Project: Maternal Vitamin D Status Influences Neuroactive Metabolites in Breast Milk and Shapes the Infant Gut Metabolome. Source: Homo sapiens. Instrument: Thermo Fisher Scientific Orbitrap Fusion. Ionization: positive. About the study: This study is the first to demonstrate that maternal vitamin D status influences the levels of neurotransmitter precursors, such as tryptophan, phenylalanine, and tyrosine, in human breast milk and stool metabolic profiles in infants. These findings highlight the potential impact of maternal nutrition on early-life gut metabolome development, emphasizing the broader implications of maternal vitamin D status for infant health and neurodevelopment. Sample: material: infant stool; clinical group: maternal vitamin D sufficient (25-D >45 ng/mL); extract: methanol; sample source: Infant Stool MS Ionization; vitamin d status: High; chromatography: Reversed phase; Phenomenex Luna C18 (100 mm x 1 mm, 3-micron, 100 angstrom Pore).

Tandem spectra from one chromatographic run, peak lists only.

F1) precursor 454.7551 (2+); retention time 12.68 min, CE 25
[446.2435, 100], [759.3976, 32], [446.7454, 26], [715.3742, 24], [202.0777, 19], [133.0858, 18], [760.4028, 14], [671.3484, 14],
[891.4788, 12], [217.1045, 12], [173.0787, 10], [261.1323, 10], [150.9329, 9], [393.2091, 9], [173.5432, 8], [472.9402, 8],
[508.3606, 8], [504.4553, 7], [199.0952, 7], [331.1759, 7], [176.1391, 7], [256.7967, 7], [353.5508, 7], [150.9394, 6],
[266.3890, 6], [162.3663, 6], [226.4047, 5], [134.8714, 5]

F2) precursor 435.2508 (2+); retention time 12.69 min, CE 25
[133.0859, 100], [435.2516, 60], [195.1227, 30], [177.1121, 27], [243.1227, 25], [199.0965, 22], [151.0965, 22], [155.0702, 20],
[111.0441, 20], [287.1490, 18], [239.1489, 16], [737.4152, 12], [283.1750, 12], [693.3906, 12], [137.0597, 10], [331.1754, 10],
[173.5464, 9], [327.2012, 9], [175.0965, 8], [95.0492, 7], [272.1542, 7], [250.1413, 7], [649.3621, 6], [219.1227, 6],
[382.2201, 6], [113.0598, 6], [228.1279, 6], [338.1925, 6]

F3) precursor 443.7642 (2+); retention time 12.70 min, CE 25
[435.2518, 100], [133.0860, 60], [435.7533, 36], [177.1122, 24], [243.1227, 18], [436.2540, 17], [195.1225, 17], [239.1488, 16],
[202.0777, 12], [151.0967, 11], [199.0962, 10], [693.3906, 10], [111.0441, 9], [287.1482, 8], [399.2585, 8], [331.1766, 7],
[294.1675, 7], [134.0890, 7], [155.0702, 7], [403.0921, 7], [737.4155, 7], [175.0967, 6], [543.3018, 6], [391.2261, 6],
[420.2970, 6], [283.1754, 5], [241.8772, 5], [150.9343, 5]

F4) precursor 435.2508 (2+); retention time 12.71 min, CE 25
[133.0858, 100], [177.1121, 30], [195.1228, 26], [111.0440, 25], [435.2525, 24], [243.1227, 23], [199.0966, 22], [239.1489, 22],
[151.0964, 20], [155.0702, 19], [287.1492, 17], [283.1749, 13], [327.2014, 12], [134.0891, 10], [131.0702, 10], [137.0596, 9],
[202.0777, 8], [244.1259, 8], [738.4233, 8], [173.5407, 8], [99.0440, 7], [737.4148, 7], [693.3921, 7], [649.3657, 6],
[95.0491, 6], [175.0963, 6], [173.5493, 6], [437.2354, 6]

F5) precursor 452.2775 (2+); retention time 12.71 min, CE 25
[435.2522, 100], [435.7539, 72], [133.0858, 55], [436.2547, 21], [195.1227, 15], [177.1121, 14], [199.0965, 10], [243.1225, 10],
[202.0777, 10], [151.0964, 9], [443.7656, 9], [287.1482, 8], [444.2666, 7], [111.0441, 7], [155.0702, 7], [331.1747, 7],
[391.2258, 6], [693.3945, 5], [663.9929, 5], [239.1485, 5], [277.1442, 5], [241.4975, 5], [272.1538, 5], [517.4312, 5],
[375.2020, 5], [389.8048, 4], [562.7127, 4], [173.5445, 4]

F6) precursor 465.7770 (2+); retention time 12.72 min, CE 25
[457.2655, 100], [133.0858, 55], [457.7674, 44], [195.1229, 18], [243.1227, 17], [202.0777, 16], [151.0964, 15], [239.1490, 15],
[177.1118, 14], [155.0702, 14], [458.2693, 14], [199.0966, 13], [435.2519, 12], [111.0440, 10], [331.1760, 10], [886.5221, 10],
[287.1485, 9], [781.4425, 9], [693.3984, 8], [283.1744, 8], [371.2272, 8], [316.1804, 7], [707.1520, 6], [283.0281, 6],
[134.0895, 6], [360.7078, 6], [375.2019, 6], [153.4039, 6]

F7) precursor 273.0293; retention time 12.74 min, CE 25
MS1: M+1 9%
[114.9714, 100], [183.0341, 89], [158.0024, 73], [202.0777, 40], [204.0083, 39], [124.0756, 27], [185.9971, 26], [158.9613, 20],
[96.9608, 18], [149.0241, 15], [60.8884, 15], [150.9361, 14], [59.0624, 13], [79.8798, 12]

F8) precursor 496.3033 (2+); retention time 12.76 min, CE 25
[479.2790, 100], [133.0858, 49], [479.7812, 42], [173.5435, 28], [195.1225, 23], [487.7919, 20], [488.2942, 19], [480.2827, 18],
[202.0777, 17], [177.1122, 14], [239.1491, 12], [243.1227, 11], [151.0964, 10], [488.7934, 8], [315.1482, 8], [287.1492, 8],
[304.2353, 7], [228.1603, 6], [155.8724, 6], [261.9559, 6], [121.3205, 5], [114.7233, 5], [118.0896, 5], [120.6460, 5],
[111.0441, 4], [130.3208, 4], [135.2310, 4], [115.0438, 4]

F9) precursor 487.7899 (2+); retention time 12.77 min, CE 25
[133.0858, 100], [479.2790, 82], [930.5497, 71], [913.5225, 59], [479.7820, 38], [177.1120, 31], [202.0777, 27], [199.0967, 27],
[287.1491, 26], [155.0699, 23], [195.1230, 21], [150.9356, 20], [243.1230, 20], [239.1484, 17], [245.9817, 17], [914.5244, 17],
[331.1754, 16], [327.2021, 15], [180.4859, 13], [477.2863, 13], [220.6493, 13], [137.0595, 13], [947.9482, 13], [260.2830, 13],
[250.1425, 12], [742.6462, 12], [150.9421, 12], [548.9963, 12]

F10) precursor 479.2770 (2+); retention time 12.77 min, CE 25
[133.0858, 100], [479.2790, 45], [195.1228, 31], [177.1121, 26], [243.1227, 22], [239.1488, 21], [283.1754, 18], [199.0966, 18],
[287.1491, 17], [155.0703, 16], [151.0964, 14], [111.0440, 13], [173.5429, 12], [331.1753, 12], [375.2018, 11], [913.5242, 10],
[781.4427, 9], [327.2017, 8], [457.2647, 8], [137.0597, 8], [202.0777, 7], [134.0894, 7], [825.4732, 6], [371.2286, 6],
[131.0701, 6], [737.4182, 6], [175.0965, 6], [543.3018, 5]

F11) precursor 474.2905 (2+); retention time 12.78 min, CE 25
[457.2644, 100], [457.7662, 44], [133.0859, 44], [465.7777, 19], [458.2675, 14], [195.1228, 13], [177.1120, 12], [466.2793, 10],
[287.1486, 10], [371.2279, 7], [243.1226, 7], [199.0964, 7], [239.1489, 7], [173.5427, 7], [155.0703, 7], [151.0965, 6],
[202.0777, 6], [283.1741, 6], [206.1150, 5], [474.2921, 4], [435.2499, 4], [327.2019, 4], [250.1408, 4], [173.5509, 4],
[737.4171, 4], [433.2977, 3], [413.2364, 3]

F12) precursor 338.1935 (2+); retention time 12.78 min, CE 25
[89.0597, 100], [299.0623, 68], [202.0777, 58], [133.0861, 43], [87.0442, 30], [173.5470, 30], [143.8128, 26], [426.4037, 25],
[111.0441, 25], [269.4243, 24], [495.2723, 22], [141.8266, 22], [649.0557, 22], [164.0700, 22], [192.7466, 22], [326.9045, 22],
[180.6169, 22], [107.8870, 21], [321.1451, 21], [124.0760, 21], [138.4917, 18], [229.0126, 18], [276.3759, 18], [100.7661, 18]

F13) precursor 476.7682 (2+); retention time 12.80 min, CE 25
[468.2551, 100], [468.7576, 34], [173.5465, 30], [759.3953, 30], [133.0859, 28], [803.4215, 28], [202.0777, 19], [715.3717, 14],
[305.1581, 13], [469.2596, 11], [217.1052, 10], [446.2412, 10], [804.4236, 10], [261.1310, 10], [760.3928, 9], [327.1724, 9],
[393.2102, 9], [199.0962, 8], [173.0780, 8], [609.3107, 8], [716.3745, 8], [848.4522, 8], [579.5019, 7], [177.1122, 7],
[265.5355, 7], [229.2545, 7], [393.1428, 7], [234.8022, 7]

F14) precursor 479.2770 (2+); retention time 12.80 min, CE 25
[133.0858, 100], [177.1121, 33], [195.1227, 30], [243.1228, 24], [479.2792, 24], [239.1491, 23], [287.1492, 19], [151.0965, 18],
[199.0966, 18], [331.1758, 14], [155.0701, 14], [134.0892, 14], [283.1758, 13], [913.5251, 13], [111.0440, 10], [137.0594, 10],
[202.0777, 10], [327.2013, 9], [457.2647, 8], [131.0703, 8], [175.0963, 8], [150.9317, 7], [244.1256, 7], [375.2023, 6],
[737.4221, 6], [150.9381, 6], [435.7527, 6], [178.1153, 6]

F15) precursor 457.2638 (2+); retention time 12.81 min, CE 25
[133.0859, 100], [457.2646, 62], [177.1120, 27], [195.1227, 26], [199.0965, 19], [239.1490, 19], [243.1228, 17], [155.0702, 17],
[151.0964, 16], [111.0441, 16], [287.1489, 15], [283.1750, 14], [737.4164, 12], [327.2014, 9], [693.3893, 7], [137.0597, 7],
[781.4423, 7], [131.0702, 7], [331.1755, 7], [175.0963, 6], [99.0440, 6], [113.0597, 6], [413.2372, 6], [228.1278, 6],
[316.1808, 5], [272.1541, 5], [435.2519, 5], [371.2274, 5]

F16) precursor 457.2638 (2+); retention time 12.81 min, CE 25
[133.0858, 100], [457.2653, 28], [195.1227, 27], [177.1120, 25], [199.0964, 21], [243.1225, 18], [151.0964, 18], [111.0440, 18],
[239.1490, 17], [287.1490, 17], [283.1753, 15], [155.0701, 14], [327.2015, 13], [134.0892, 12], [435.2513, 9], [331.1756, 8],
[738.4207, 8], [137.0594, 7], [781.4424, 7], [316.1803, 6], [173.5425, 6], [113.0598, 6], [202.0777, 6], [95.0491, 6],
[250.1413, 6], [737.4180, 6], [435.7535, 5], [157.0860, 5]

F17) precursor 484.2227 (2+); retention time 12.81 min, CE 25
[484.2253, 100], [444.2064, 16], [248.0342, 14], [292.0609, 10], [202.0777, 10], [293.0683, 8], [133.0859, 8], [249.0420, 6],
[337.0944, 6], [336.0865, 6], [447.2061, 6], [417.6807, 5], [431.1898, 5], [791.3339, 5], [526.6130, 5], [835.3517, 5],
[448.3016, 5], [410.1765, 4], [436.1156, 4], [397.7512, 4], [837.3654, 4], [440.1974, 4], [173.5453, 4], [197.0717, 3],
[150.9152, 3], [120.6472, 3], [101.7618, 3], [128.0278, 3]

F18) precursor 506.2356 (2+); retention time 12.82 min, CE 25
[506.2386, 100], [248.0347, 15], [202.0777, 12], [173.5457, 10], [133.0860, 10], [292.0610, 10], [698.6951, 6], [804.1459, 6],
[387.6707, 6], [365.1533, 5], [287.1484, 5], [222.0168, 5], [211.8900, 5], [158.5266, 5], [169.1302, 5], [155.8096, 5],
[212.6667, 4], [134.0030, 4], [116.0566, 4], [119.7568, 3], [122.3799, 3], [115.6932, 3]

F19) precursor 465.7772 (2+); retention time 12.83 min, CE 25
[457.2656, 100], [133.0858, 72], [457.7671, 38], [177.1122, 18], [239.1492, 15], [195.1230, 14], [458.2692, 14], [199.0965, 13],
[243.1233, 12], [287.1491, 11], [202.0777, 11], [151.0964, 9], [111.0441, 7], [316.1805, 7], [331.1765, 7], [283.1752, 7],
[173.5458, 7], [137.0594, 6], [693.3961, 6], [781.4370, 6], [327.2011, 5], [365.8102, 5], [645.4114, 5], [378.1358, 5],
[737.4157, 5], [431.5936, 5], [335.3484, 5], [369.7191, 5]

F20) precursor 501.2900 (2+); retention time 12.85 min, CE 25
[133.0858, 100], [501.2919, 53], [177.1120, 33], [239.1490, 24], [195.1227, 23], [243.1229, 19], [283.1756, 18], [155.0702, 16],
[287.1490, 15], [173.5431, 15], [151.0965, 13], [199.0963, 12], [331.1761, 12], [111.0439, 9], [327.2014, 9], [202.0777, 8],
[375.2026, 8], [221.1385, 7], [228.1278, 6], [316.1810, 6], [175.0964, 6], [137.0598, 6], [134.0893, 6], [479.2817, 5],
[99.0439, 5], [371.2286, 5], [131.0703, 5], [113.0595, 4]

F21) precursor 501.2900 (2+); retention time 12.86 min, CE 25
[133.0858, 100], [177.1121, 34], [195.1226, 23], [501.2924, 21], [243.1230, 17], [239.1488, 16], [287.1487, 15], [155.0700, 14],
[199.0966, 14], [283.1750, 12], [111.0440, 11], [151.0965, 9], [202.0777, 9], [375.2019, 8], [131.0702, 8], [327.2018, 8],
[175.0963, 7], [137.0596, 7], [134.0892, 7], [331.1754, 7], [221.1378, 6], [196.1257, 6], [502.7964, 5], [173.5441, 4],
[703.7310, 4], [217.1075, 4], [882.4211, 4], [475.4102, 4]

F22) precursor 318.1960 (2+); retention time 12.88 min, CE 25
[89.0597, 100], [133.0858, 61], [202.0777, 26], [177.1119, 26], [102.0674, 19], [124.0808, 15], [347.7670, 11], [150.9305, 11],
[104.2346, 10], [341.2891, 10], [122.8254, 10], [98.6737, 9], [87.0441, 9], [173.8056, 9], [151.8844, 8], [530.7594, 8],
[505.3487, 8], [108.9973, 8], [263.3909, 8], [238.8507, 8], [97.9675, 8]

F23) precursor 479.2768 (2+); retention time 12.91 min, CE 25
[133.0858, 100], [479.2780, 59], [177.1121, 33], [195.1227, 28], [243.1227, 20], [239.1489, 20], [283.1752, 17], [199.0964, 15],
[151.0964, 14], [111.0441, 14], [287.1490, 14], [155.0703, 13], [327.2015, 12], [173.5446, 9], [331.1752, 9], [371.2281, 7],
[137.0595, 7], [375.2023, 7], [134.0892, 7], [175.0966, 7], [272.1542, 7], [781.4423, 6], [131.0701, 6], [737.4169, 6],
[457.2656, 6], [99.0439, 6], [435.2520, 5], [113.0597, 5]

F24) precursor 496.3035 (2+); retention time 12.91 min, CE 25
[479.2778, 100], [479.7798, 48], [133.0859, 45], [487.7918, 26], [488.2934, 17], [480.2803, 16], [177.1122, 15], [243.1227, 13],
[239.1484, 11], [195.1230, 10], [173.5485, 9], [199.0966, 9], [371.2278, 8], [283.1751, 8], [202.0777, 8], [155.0703, 7],
[173.5401, 7], [151.0964, 7], [287.1496, 6], [327.2007, 5], [457.2655, 5], [315.1490, 5], [272.1536, 4], [113.0600, 4],
[111.0440, 4], [488.7937, 4], [599.7259, 4], [493.7339, 4]

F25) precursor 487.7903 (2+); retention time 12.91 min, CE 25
[479.2789, 100], [133.0858, 75], [479.7801, 50], [177.1121, 26], [480.2820, 23], [195.1227, 21], [239.1493, 17], [446.2196, 15],
[199.0965, 12], [243.1223, 11], [111.0440, 11], [930.5486, 11], [202.0777, 11], [487.7924, 10], [287.1494, 10], [155.0698, 10],
[283.1755, 8], [316.1813, 8], [371.2280, 8], [781.4441, 8], [825.4700, 7], [151.0964, 7], [913.5196, 7], [931.5506, 7],
[435.2552, 7], [914.5300, 7], [443.2858, 6], [245.9819, 6]

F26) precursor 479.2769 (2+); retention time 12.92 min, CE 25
[133.0858, 100], [479.2788, 36], [177.1122, 28], [195.1228, 21], [239.1489, 18], [155.0702, 17], [243.1228, 17], [287.1491, 17],
[199.0964, 14], [151.0964, 14], [283.1751, 13], [111.0440, 12], [331.1757, 12], [327.2016, 11], [134.0891, 10], [173.5462, 10],
[137.0597, 8], [175.0966, 6], [221.1381, 5], [825.4713, 5], [371.2265, 5], [196.1258, 5], [782.4449, 5], [113.0596, 5],
[99.0440, 5], [202.0777, 4], [272.1544, 4], [131.0700, 4]

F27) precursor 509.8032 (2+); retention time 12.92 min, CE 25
[133.0858, 100], [501.2920, 71], [974.5762, 54], [501.7956, 52], [957.5494, 52], [177.1120, 29], [975.5802, 26], [287.1492, 25],
[958.5534, 19], [195.1225, 19], [283.1756, 18], [243.1230, 18], [155.0700, 17], [479.2781, 17], [199.0965, 16], [202.0777, 15],
[327.2023, 14], [375.2026, 14], [239.1500, 14], [509.8031, 13], [502.2967, 12], [331.1757, 12], [479.7830, 11], [111.0441, 11],
[371.2283, 11], [825.4698, 9], [137.0597, 9], [781.4470, 9]

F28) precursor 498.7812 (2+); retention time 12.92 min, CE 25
[490.2685, 100], [490.7713, 36], [847.4473, 23], [133.0858, 22], [202.0777, 18], [803.4246, 18], [173.5432, 16], [261.1310, 15],
[491.2719, 13], [349.1845, 12], [848.4546, 11], [305.1575, 10], [759.4007, 10], [910.0323, 9], [804.4250, 9], [379.0573, 9],
[283.1445, 9], [240.0268, 8], [173.0783, 8], [294.3057, 8], [264.8875, 8], [181.0313, 8], [183.6435, 7], [178.0746, 7],
[255.0921, 7], [188.1045, 7], [164.9975, 7], [262.7839, 7]

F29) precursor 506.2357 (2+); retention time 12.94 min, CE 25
[506.2386, 100], [292.0603, 14], [202.0777, 14], [133.0857, 13], [248.0344, 12], [336.0866, 11], [454.2143, 7], [173.5444, 7],
[835.3617, 7], [453.2070, 6], [879.3860, 6], [415.9361, 6], [409.1803, 6], [293.0697, 6], [159.3615, 5], [301.7014, 5],
[407.8909, 5], [439.6974, 5], [218.0911, 5], [469.2183, 5], [184.8556, 5], [150.9375, 5], [249.0410, 5], [382.3743, 5],
[240.5454, 5], [173.6976, 5], [238.5011, 5], [150.9264, 4]

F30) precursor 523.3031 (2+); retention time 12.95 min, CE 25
[133.0858, 100], [523.3052, 40], [177.1121, 34], [195.1227, 23], [239.1490, 21], [243.1228, 19], [283.1754, 18], [287.1496, 17],
[155.0701, 14], [173.5412, 13], [151.0964, 12], [371.2277, 10], [327.2017, 10], [375.2018, 9], [331.1760, 8], [202.0777, 8],
[199.0963, 8], [131.0702, 8], [111.0440, 8], [173.5504, 7], [175.0968, 5], [272.1549, 5], [221.1381, 5], [134.0891, 4],
[137.0595, 4], [1029.9567, 4], [714.7333, 4], [178.1154, 4]

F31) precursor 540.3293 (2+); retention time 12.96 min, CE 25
[133.0858, 100], [523.8067, 88], [532.3201, 84], [523.3049, 74], [531.8187, 64], [177.1121, 31], [202.0777, 28], [239.1492, 22],
[243.1227, 19], [195.1226, 18], [327.2012, 17], [524.3074, 16], [199.0961, 14], [287.1490, 14], [283.1756, 13], [353.9275, 13],
[532.8211, 13], [150.9397, 12], [173.5464, 12], [155.0701, 12], [221.1391, 11], [371.2257, 11], [501.2904, 11], [185.2373, 10],
[151.8576, 10], [382.7840, 10], [262.1396, 10], [490.7593, 10]

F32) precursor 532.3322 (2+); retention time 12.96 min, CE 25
[133.0858, 100], [523.3048, 83], [177.1120, 30], [1018.6017, 28], [1002.5790, 22], [195.1227, 21], [1019.6001, 18], [287.1488, 18],
[283.1753, 18], [173.5412, 17], [1001.5800, 16], [239.1486, 15], [202.0777, 14], [221.1391, 13], [173.5503, 12], [327.2027, 12],
[155.0703, 11], [111.0439, 11], [501.2903, 11], [243.1225, 10], [199.0961, 10], [869.5079, 9], [523.8101, 9], [331.1744, 9],
[151.0967, 8], [175.0960, 8], [352.5779, 7], [312.7845, 7]

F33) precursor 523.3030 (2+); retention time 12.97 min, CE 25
[133.0858, 100], [177.1120, 33], [523.3054, 27], [239.1490, 26], [195.1227, 22], [283.1752, 16], [287.1493, 15], [1002.6002, 14],
[155.0702, 13], [1001.5767, 12], [331.1750, 12], [327.2018, 12], [199.0965, 12], [243.1229, 12], [375.2024, 10], [1003.6081, 10],
[111.0440, 10], [137.0594, 9], [151.0964, 8], [134.0893, 8], [371.2279, 8], [175.0965, 7], [221.1383, 7], [131.0701, 7],
[202.0777, 6], [501.7956, 6], [869.4960, 5], [419.2296, 5]

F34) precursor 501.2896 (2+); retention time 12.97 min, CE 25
[133.0858, 100], [501.2917, 74], [177.1121, 31], [195.1227, 26], [239.1490, 21], [199.0965, 17], [243.1227, 17], [283.1754, 16],
[287.1490, 15], [155.0702, 13], [151.0964, 12], [331.1755, 11], [327.2017, 10], [111.0440, 10], [825.4686, 9], [869.4949, 9],
[375.2015, 8], [781.4424, 8], [137.0596, 8], [173.5474, 8], [371.2278, 7], [175.0964, 7], [294.1676, 6], [338.1939, 6],
[457.2658, 6], [99.0441, 6], [134.0892, 5], [228.1281, 5]

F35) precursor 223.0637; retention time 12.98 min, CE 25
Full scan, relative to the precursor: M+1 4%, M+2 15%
[177.1273, 100], [113.9637, 23], [159.9692, 23], [178.1307, 22], [155.9747, 21], [131.9743, 16], [177.9562, 14], [141.9585, 13],
[200.9722, 13], [223.0631, 11], [132.9587, 8], [202.0777, 8], [149.0237, 5], [119.0855, 5], [156.9828, 5], [174.9925, 5],
[137.0967, 4], [182.9853, 3], [114.9482, 3], [111.9686, 3]

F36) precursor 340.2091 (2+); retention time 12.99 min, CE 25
[89.0597, 100], [133.0859, 65], [177.1120, 32], [249.0820, 22], [202.0777, 18], [124.0808, 16], [173.5453, 11], [224.1014, 8],
[102.0675, 8], [256.8654, 7], [180.1471, 7], [220.3116, 6], [571.1190, 6], [568.7966, 6], [484.8667, 6], [245.1582, 6],
[91.6241, 6], [128.2093, 6], [460.4780, 6], [190.1688, 6], [112.6386, 6], [101.3053, 6], [419.7123, 6], [279.8056, 6]

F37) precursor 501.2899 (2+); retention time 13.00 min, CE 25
[133.0858, 100], [501.2918, 37], [177.1121, 27], [195.1227, 22], [243.1227, 16], [239.1489, 16], [287.1492, 14], [155.0701, 14],
[199.0965, 13], [283.1755, 11], [111.0440, 10], [331.1758, 10], [151.0964, 10], [327.2017, 9], [173.5454, 8], [137.0597, 7],
[371.2281, 7], [375.2014, 7], [175.0964, 7], [338.1932, 6], [240.1523, 6], [479.2787, 6], [134.0891, 6], [113.0595, 5],
[869.4924, 5], [479.7822, 5], [825.4726, 5], [202.0777, 5]

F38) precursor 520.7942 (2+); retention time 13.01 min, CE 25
[512.2829, 100], [512.7845, 65], [397.0854, 37], [299.0618, 30], [133.0858, 28], [891.4747, 26], [847.4539, 20], [223.0631, 20],
[513.2866, 19], [261.1311, 19], [202.0777, 19], [349.1837, 17], [437.2357, 16], [503.3050, 15], [300.0615, 13], [653.3384, 13],
[803.4229, 12], [217.1040, 11], [848.4512, 11], [173.5448, 11], [565.2847, 9], [598.0676, 9], [259.8086, 9], [261.8664, 9],
[888.7913, 8], [241.3573, 8], [324.1495, 8], [224.2742, 8]

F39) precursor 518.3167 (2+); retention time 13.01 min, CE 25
[501.2909, 100], [501.7924, 75], [133.0859, 57], [509.8044, 49], [299.0619, 34], [510.3064, 29], [177.1121, 23], [173.5464, 18],
[502.2945, 16], [195.1228, 15], [239.1487, 12], [287.1494, 11], [510.8059, 11], [283.1753, 9], [479.2784, 9], [243.1225, 8],
[415.0373, 8], [151.0964, 8], [202.0777, 7], [331.1746, 7], [503.1078, 7], [415.2543, 7], [518.3164, 6], [327.2014, 6],
[221.1391, 6], [781.4410, 6], [375.2016, 6], [155.0702, 5]

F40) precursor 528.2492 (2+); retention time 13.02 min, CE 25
[528.2518, 100], [202.0777, 10], [336.0868, 10], [133.0858, 9], [520.2697, 8], [292.0609, 8], [248.0349, 7], [150.9378, 5],
[461.7100, 5], [380.1122, 5], [706.5496, 5], [217.2184, 4], [242.6008, 4], [150.9313, 4], [121.3846, 4], [144.0500, 4],
[209.9775, 4], [222.0190, 4], [215.1327, 4], [130.1482, 3], [173.5432, 3], [141.8300, 3], [128.2342, 3], [137.9537, 3],
[129.6929, 3], [105.0724, 2], [106.8184, 2]

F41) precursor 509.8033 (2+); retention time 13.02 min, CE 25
[501.2919, 100], [133.0858, 83], [501.7940, 69], [177.1120, 27], [173.5484, 22], [243.1228, 19], [195.1228, 18], [239.1491, 18],
[502.2943, 15], [974.5809, 14], [509.8058, 14], [199.0966, 14], [287.1490, 13], [202.0777, 13], [173.5395, 12], [155.0698, 11],
[283.1763, 11], [151.0963, 9], [869.4913, 8], [331.1751, 8], [360.2076, 8], [371.2277, 8], [825.4750, 7], [131.0700, 7],
[527.2809, 7], [958.5440, 7], [415.2531, 7], [302.7184, 6]

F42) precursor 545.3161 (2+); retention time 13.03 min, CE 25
[133.0858, 100], [545.3185, 50], [177.1121, 36], [239.1491, 28], [195.1226, 23], [1046.6306, 21], [283.1754, 21], [327.2017, 15],
[287.1491, 14], [331.1752, 14], [243.1228, 13], [155.0701, 11], [375.2024, 11], [1047.6354, 10], [371.2276, 10], [221.1384, 8],
[111.0440, 8], [151.0964, 8], [199.0966, 7], [415.2547, 7], [131.0702, 6], [1001.5703, 6], [523.3045, 6], [137.0594, 6],
[957.5504, 5], [202.0777, 5], [419.2268, 5], [175.0965, 5]

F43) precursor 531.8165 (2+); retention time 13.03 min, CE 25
[523.3052, 100], [133.0858, 89], [177.1120, 36], [523.8079, 27], [1019.6061, 22], [1018.6020, 22], [524.3085, 21], [1001.5767, 20],
[195.1226, 18], [173.5416, 18], [531.8184, 16], [283.1756, 16], [287.1487, 15], [243.1231, 15], [239.1490, 14], [327.2017, 12],
[202.0777, 12], [199.0964, 12], [155.0701, 11], [111.0441, 11], [151.0965, 11], [375.2018, 11], [331.1768, 10], [175.0963, 9],
[1002.5750, 8], [173.5507, 8], [501.2896, 8], [419.2280, 8]

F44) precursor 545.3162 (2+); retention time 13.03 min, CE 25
[133.0858, 100], [177.1120, 34], [195.1227, 27], [239.1489, 19], [283.1751, 17], [1046.6306, 16], [243.1229, 16], [545.3190, 14],
[327.2017, 14], [287.1490, 14], [155.0702, 14], [331.1758, 14], [1045.6012, 12], [134.0892, 11], [1047.6346, 9], [199.0966, 8],
[371.2282, 8], [419.2287, 7], [111.0440, 7], [202.0777, 7], [131.0700, 7], [175.0965, 6], [150.9351, 5], [375.2017, 5],
[137.0593, 5], [221.1377, 5], [240.1526, 4], [284.1788, 4]

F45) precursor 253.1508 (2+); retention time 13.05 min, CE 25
[88.0393, 100], [85.0284, 53], [162.1125, 51], [171.1201, 43], [418.2631, 39], [202.0777, 31], [208.6270, 30], [274.1651, 25],
[69.0699, 20], [155.6041, 20], [136.5781, 19], [85.0107, 19], [419.2667, 18], [83.0857, 17], [95.0857, 16], [166.5802, 16],
[246.1334, 15], [288.1812, 14], [316.2116, 14], [302.1959, 14], [173.5428, 14], [105.0005, 14], [384.2762, 13], [87.0262, 12],
[144.1023, 12], [162.6126, 12], [263.5166, 11], [90.2462, 11]

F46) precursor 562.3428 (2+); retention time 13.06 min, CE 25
[545.3194, 100], [133.0858, 92], [554.3325, 73], [553.8307, 64], [545.8192, 50], [177.1120, 44], [546.3208, 37], [397.0856, 29],
[239.1489, 27], [283.1757, 26], [202.0777, 26], [523.3044, 23], [327.2017, 21], [287.1479, 16], [243.1226, 16], [195.1227, 15],
[175.0964, 13], [554.8336, 13], [562.3482, 12], [415.2548, 11], [712.4274, 11], [131.0701, 11], [151.0963, 11], [199.0961, 10],
[173.5465, 10], [267.3083, 10], [889.6142, 10], [152.1204, 10]

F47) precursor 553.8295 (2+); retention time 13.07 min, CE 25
[133.0858, 100], [545.3184, 67], [545.8257, 41], [177.1119, 41], [173.5486, 31], [202.0777, 29], [283.1759, 21], [195.1228, 19],
[243.1222, 19], [331.1762, 17], [173.5403, 17], [199.0965, 16], [371.2290, 16], [155.0704, 15], [239.1492, 14], [459.2796, 13],
[885.0308, 12], [137.0593, 12], [111.0440, 12], [131.0701, 11], [962.8958, 11], [287.1496, 10], [221.1382, 10], [173.5266, 10],
[496.2190, 10], [134.0890, 9], [145.1780, 9], [109.6654, 7]

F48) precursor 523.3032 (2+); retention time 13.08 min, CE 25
[133.0858, 100], [523.3054, 53], [177.1121, 29], [195.1227, 25], [239.1490, 22], [243.1229, 15], [283.1755, 15], [287.1493, 13],
[331.1757, 12], [327.2018, 12], [155.0701, 12], [199.0967, 11], [111.0440, 9], [134.0891, 8], [173.5491, 8], [151.0963, 8],
[375.2020, 8], [175.0964, 7], [137.0596, 7], [371.2282, 6], [202.0777, 6], [501.7937, 5], [316.1811, 5], [131.0701, 5],
[113.0597, 5], [228.1283, 4], [288.1528, 4], [269.1383, 4]

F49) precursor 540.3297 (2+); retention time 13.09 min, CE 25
[523.3055, 100], [523.8067, 71], [531.8187, 60], [133.0858, 55], [532.3199, 44], [177.1122, 22], [524.3088, 17], [195.1225, 16],
[243.1230, 12], [199.0964, 11], [239.1489, 11], [283.1752, 10], [287.1495, 9], [202.0777, 9], [532.8207, 8], [327.2008, 7],
[371.2295, 7], [173.5428, 7], [331.1749, 6], [113.0598, 6], [111.0441, 6], [155.0703, 5], [151.0965, 5], [228.1280, 4],
[501.2932, 4], [908.5099, 4], [173.5499, 4], [294.1678, 4]

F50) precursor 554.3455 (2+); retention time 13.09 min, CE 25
[545.3187, 100], [133.0858, 100], [177.1122, 30], [545.8233, 29], [173.5476, 27], [239.1491, 22], [287.1489, 19], [546.3236, 17],
[195.1228, 17], [202.0777, 15], [243.1230, 13], [331.1751, 12], [283.1752, 12], [199.0963, 11], [155.0702, 10], [523.3051, 10],
[371.2265, 10], [327.2019, 10], [137.0600, 9], [131.0701, 8], [830.0700, 8], [501.2889, 8], [404.2361, 8], [375.2006, 7],
[292.5923, 7], [493.2906, 7], [399.7347, 7], [219.3760, 7]

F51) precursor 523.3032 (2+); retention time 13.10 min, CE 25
[133.0858, 100], [523.3050, 39], [177.1122, 27], [195.1226, 20], [239.1490, 19], [283.1754, 16], [243.1228, 15], [287.1489, 12],
[155.0702, 12], [327.2017, 11], [199.0966, 10], [111.0440, 10], [331.1751, 9], [151.0962, 8], [371.2282, 8], [134.0893, 8],
[870.5002, 6], [137.0597, 6], [375.2018, 6], [869.4960, 5], [175.0963, 5], [221.1383, 5], [419.2276, 5], [131.0702, 5],
[338.1940, 5], [415.2542, 5], [272.1547, 5], [524.8118, 4]
